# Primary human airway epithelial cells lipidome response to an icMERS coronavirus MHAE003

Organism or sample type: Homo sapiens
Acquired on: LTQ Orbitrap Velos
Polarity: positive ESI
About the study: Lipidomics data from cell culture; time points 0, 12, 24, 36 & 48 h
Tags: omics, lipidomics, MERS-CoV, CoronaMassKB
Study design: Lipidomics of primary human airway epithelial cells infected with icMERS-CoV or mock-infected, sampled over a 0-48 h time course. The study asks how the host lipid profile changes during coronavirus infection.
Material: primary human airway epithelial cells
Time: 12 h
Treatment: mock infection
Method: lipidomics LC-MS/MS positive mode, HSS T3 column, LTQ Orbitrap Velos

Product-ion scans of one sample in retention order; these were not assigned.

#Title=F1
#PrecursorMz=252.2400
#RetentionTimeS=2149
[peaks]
97.116 [1]
153.179 [100]
181.139 [15]
211.193 [2]
END

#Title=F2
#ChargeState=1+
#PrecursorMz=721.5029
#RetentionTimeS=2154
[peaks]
184.130 [51]
559.649 [20]
577.797 [14]
580.728 [14]
607.047 [23]
609.690 [16]
623.828 [31]
645.796 [12]
647.693 [12]
661.808 [58]
663.737 [60]
676.967 [15]
686.632 [14]
691.996 [13]
702.820 [28]
703.807 [100]
704.735 [18]
710.337 [11]
END

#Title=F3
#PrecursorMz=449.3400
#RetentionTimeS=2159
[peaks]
109.137 [23]
123.161 [37]
163.213 [14]
191.213 [7]
222.980 [9]
225.253 [9]
265.309 [7]
281.101 [14]
373.700 [12]
389.469 [100]
393.456 [56]
430.529 [31]
END

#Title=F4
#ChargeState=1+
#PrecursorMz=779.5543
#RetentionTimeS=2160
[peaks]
184.133 [22]
568.717 [24]
576.694 [34]
594.782 [33]
638.659 [39]
655.492 [35]
664.629 [30]
681.707 [40]
694.827 [26]
705.799 [35]
719.814 [78]
720.921 [69]
721.849 [36]
723.997 [23]
744.840 [33]
761.086 [27]
761.822 [100]
762.761 [57]
END

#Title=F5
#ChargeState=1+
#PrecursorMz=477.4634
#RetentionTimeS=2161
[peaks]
194.001 [15]
365.441 [24]
377.771 [10]
420.743 [18]
421.502 [35]
431.702 [20]
432.659 [14]
442.515 [8]
445.500 [17]
460.502 [100]
END

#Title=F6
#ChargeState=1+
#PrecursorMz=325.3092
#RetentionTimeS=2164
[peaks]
112.854 [32]
185.138 [32]
209.163 [27]
225.753 [28]
250.201 [27]
256.776 [70]
258.326 [38]
308.382 [100]
END

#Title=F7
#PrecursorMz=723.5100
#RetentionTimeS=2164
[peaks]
129.957 [16]
133.086 [23]
179.799 [14]
184.073 [90]
204.957 [15]
241.747 [14]
253.141 [19]
284.038 [14]
305.847 [16]
346.776 [14]
414.063 [15]
447.030 [15]
508.483 [14]
557.889 [15]
568.956 [14]
599.502 [21]
603.534 [82]
625.515 [100]
END

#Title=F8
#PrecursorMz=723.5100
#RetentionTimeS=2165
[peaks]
599.799 [9]
603.805 [12]
611.751 [6]
622.727 [5]
624.682 [7]
625.741 [61]
629.740 [100]
647.898 [4]
649.759 [6]
663.110 [10]
663.788 [16]
664.656 [23]
665.706 [9]
687.826 [8]
691.847 [5]
704.871 [19]
705.705 [58]
706.724 [24]
END

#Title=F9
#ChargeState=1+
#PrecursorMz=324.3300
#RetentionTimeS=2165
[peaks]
86.039 [32]
156.194 [20]
195.067 [11]
226.078 [79]
239.016 [21]
241.274 [8]
245.957 [14]
261.120 [10]
271.984 [9]
274.109 [18]
278.262 [17]
279.281 [100]
283.305 [39]
283.933 [7]
END

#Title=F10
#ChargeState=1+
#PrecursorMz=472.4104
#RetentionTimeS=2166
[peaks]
230.284 [26]
248.210 [53]
346.376 [10]
370.753 [6]
384.694 [11]
387.331 [8]
388.408 [8]
391.653 [5]
394.805 [11]
410.703 [7]
414.510 [26]
415.419 [7]
416.421 [29]
417.372 [17]
428.661 [10]
436.759 [8]
453.730 [20]
455.512 [100]
END

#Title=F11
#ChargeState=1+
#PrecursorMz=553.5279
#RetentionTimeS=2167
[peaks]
441.507 [10]
446.252 [9]
468.459 [6]
490.682 [15]
493.675 [24]
495.581 [24]
497.501 [100]
498.332 [7]
507.699 [7]
508.684 [11]
509.517 [6]
517.727 [11]
518.805 [6]
521.678 [10]
522.865 [6]
535.048 [34]
535.682 [79]
536.590 [42]
END

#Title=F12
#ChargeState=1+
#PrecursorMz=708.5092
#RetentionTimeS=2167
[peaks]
125.000 [1]
184.073 [86]
185.077 [3]
186.078 [1]
439.203 [13]
495.265 [59]
551.328 [100]
607.390 [36]
663.451 [2]
END

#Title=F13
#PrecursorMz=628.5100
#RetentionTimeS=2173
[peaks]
362.387 [7]
431.460 [37]
461.519 [9]
475.532 [100]
487.573 [8]
516.569 [23]
517.573 [99]
543.648 [31]
556.701 [8]
557.670 [16]
573.688 [7]
595.872 [7]
596.736 [10]
599.671 [9]
610.703 [19]
611.759 [10]
613.745 [48]
614.728 [15]
END

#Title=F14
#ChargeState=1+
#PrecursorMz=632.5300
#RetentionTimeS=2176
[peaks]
364.396 [3]
431.527 [3]
432.506 [10]
433.509 [14]
434.514 [7]
463.482 [4]
475.560 [2]
477.577 [14]
490.577 [3]
502.605 [3]
517.715 [3]
519.589 [100]
520.551 [68]
521.167 [4]
544.657 [4]
545.656 [11]
546.627 [10]
616.726 [3]
END

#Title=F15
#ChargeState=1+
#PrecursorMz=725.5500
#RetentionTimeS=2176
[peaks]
106.948 [4]
118.030 [5]
200.940 [6]
314.091 [6]
350.736 [5]
465.557 [5]
517.398 [12]
542.493 [27]
586.165 [6]
605.549 [19]
606.690 [6]
629.521 [100]
631.528 [45]
635.374 [6]
651.455 [7]
666.486 [12]
695.431 [5]
END

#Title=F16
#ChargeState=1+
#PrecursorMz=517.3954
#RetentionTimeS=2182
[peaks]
360.371 [2]
362.405 [8]
363.405 [7]
364.416 [22]
377.405 [1]
388.423 [3]
390.432 [6]
430.793 [4]
431.497 [100]
432.421 [2]
444.485 [3]
445.504 [1]
459.559 [2]
461.489 [22]
487.538 [40]
488.160 [2]
499.562 [8]
500.533 [1]
END

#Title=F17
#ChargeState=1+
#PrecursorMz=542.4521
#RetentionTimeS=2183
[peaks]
456.558 [100]
457.553 [4]
461.736 [2]
468.901 [2]
479.522 [6]
482.652 [2]
484.778 [2]
486.561 [19]
487.578 [2]
497.683 [4]
498.731 [2]
499.591 [46]
512.660 [18]
524.596 [16]
525.656 [9]
526.801 [3]
527.592 [2]
528.718 [1]
END

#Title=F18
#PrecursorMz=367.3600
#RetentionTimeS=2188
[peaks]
97.129 [55]
125.122 [57]
129.152 [34]
149.183 [44]
151.174 [60]
157.151 [62]
163.211 [43]
181.165 [100]
213.248 [50]
221.260 [19]
310.375 [19]
311.353 [62]
323.355 [21]
335.411 [54]
350.722 [29]
END

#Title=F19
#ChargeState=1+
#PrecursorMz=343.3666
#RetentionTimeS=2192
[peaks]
119.148 [2]
135.098 [3]
157.069 [4]
179.190 [2]
203.136 [5]
231.004 [3]
233.267 [3]
240.273 [6]
243.233 [12]
249.183 [3]
259.312 [100]
260.320 [7]
269.286 [5]
274.096 [2]
281.316 [2]
301.326 [6]
311.366 [4]
313.190 [8]
END

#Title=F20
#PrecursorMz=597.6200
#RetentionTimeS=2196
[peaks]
171.217 [1]
201.219 [3]
231.237 [2]
249.171 [2]
251.247 [9]
269.318 [2]
341.405 [11]
487.535 [20]
489.491 [35]
505.499 [34]
534.769 [3]
539.613 [3]
541.599 [5]
552.683 [2]
565.646 [2]
578.676 [3]
579.607 [100]
580.615 [9]
END

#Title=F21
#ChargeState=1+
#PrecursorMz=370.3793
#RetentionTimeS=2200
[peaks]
92.985 [4]
95.086 [5]
97.101 [4]
109.101 [5]
116.968 [22]
195.036 [100]
218.076 [4]
268.950 [6]
313.328 [8]
340.356 [16]
340.760 [3]
352.357 [31]
END

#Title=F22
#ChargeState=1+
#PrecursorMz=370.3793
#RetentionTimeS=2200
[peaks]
123.157 [39]
167.840 [8]
179.015 [8]
188.165 [10]
206.240 [11]
225.183 [10]
242.224 [13]
258.140 [22]
263.301 [13]
284.350 [13]
289.739 [9]
295.198 [14]
301.363 [11]
328.118 [21]
329.134 [100]
330.037 [9]
334.353 [13]
354.063 [11]
END

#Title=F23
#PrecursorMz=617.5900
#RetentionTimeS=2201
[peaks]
199.215 [15]
372.133 [8]
379.420 [7]
419.347 [8]
488.794 [7]
505.612 [33]
531.957 [9]
545.493 [11]
557.386 [12]
559.598 [15]
562.269 [9]
572.625 [25]
581.534 [8]
582.568 [7]
595.908 [9]
599.699 [69]
600.573 [100]
609.135 [10]
END

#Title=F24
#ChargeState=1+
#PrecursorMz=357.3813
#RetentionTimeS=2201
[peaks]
156.175 [34]
157.178 [20]
184.206 [86]
185.209 [99]
186.213 [8]
189.204 [9]
212.237 [72]
213.240 [100]
214.244 [16]
240.267 [16]
241.271 [40]
242.271 [6]
285.333 [16]
296.331 [25]
302.189 [9]
302.331 [9]
339.380 [43]
340.383 [17]
END

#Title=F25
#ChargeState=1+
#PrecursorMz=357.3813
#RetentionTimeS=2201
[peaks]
125.857 [6]
149.127 [25]
170.072 [6]
205.037 [10]
211.270 [11]
230.125 [7]
231.291 [13]
269.747 [12]
297.334 [22]
299.181 [37]
300.150 [20]
302.372 [86]
303.338 [24]
304.108 [6]
316.315 [10]
321.656 [12]
328.384 [9]
341.328 [100]
END

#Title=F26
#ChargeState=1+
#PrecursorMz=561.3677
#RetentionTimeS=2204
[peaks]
419.438 [2]
474.223 [2]
475.477 [86]
476.341 [3]
501.730 [1]
503.701 [1]
505.689 [1]
542.800 [11]
543.606 [100]
544.561 [2]
END

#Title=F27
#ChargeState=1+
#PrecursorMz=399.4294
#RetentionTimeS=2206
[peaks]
129.019 [5]
149.164 [3]
191.229 [2]
199.142 [14]
199.951 [2]
225.261 [2]
229.256 [2]
255.315 [22]
269.333 [2]
273.288 [10]
299.295 [100]
328.831 [3]
342.732 [3]
343.375 [11]
355.344 [2]
356.417 [2]
369.691 [2]
370.775 [3]
END

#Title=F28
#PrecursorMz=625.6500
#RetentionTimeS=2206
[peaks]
315.161 [21]
493.697 [14]
507.499 [6]
540.992 [7]
549.611 [6]
551.782 [30]
562.625 [11]
565.690 [100]
566.574 [7]
567.697 [17]
569.474 [52]
570.400 [7]
578.625 [6]
589.724 [8]
607.727 [54]
608.650 [18]
610.631 [8]
616.743 [6]
END

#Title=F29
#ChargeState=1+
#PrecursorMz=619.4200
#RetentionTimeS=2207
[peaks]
489.763 [11]
507.659 [12]
534.626 [10]
541.652 [9]
543.328 [13]
545.623 [16]
557.786 [9]
559.620 [43]
560.796 [8]
561.718 [40]
563.165 [16]
573.970 [13]
574.821 [10]
575.718 [10]
583.731 [17]
587.763 [9]
601.549 [100]
602.532 [23]
END

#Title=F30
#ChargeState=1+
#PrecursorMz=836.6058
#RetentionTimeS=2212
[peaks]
227.265 [100]
227.952 [12]
443.424 [1]
487.491 [6]
531.520 [2]
593.612 [1]
637.624 [1]
651.771 [1]
749.776 [2]
777.880 [3]
818.187 [1]
819.709 [29]
END
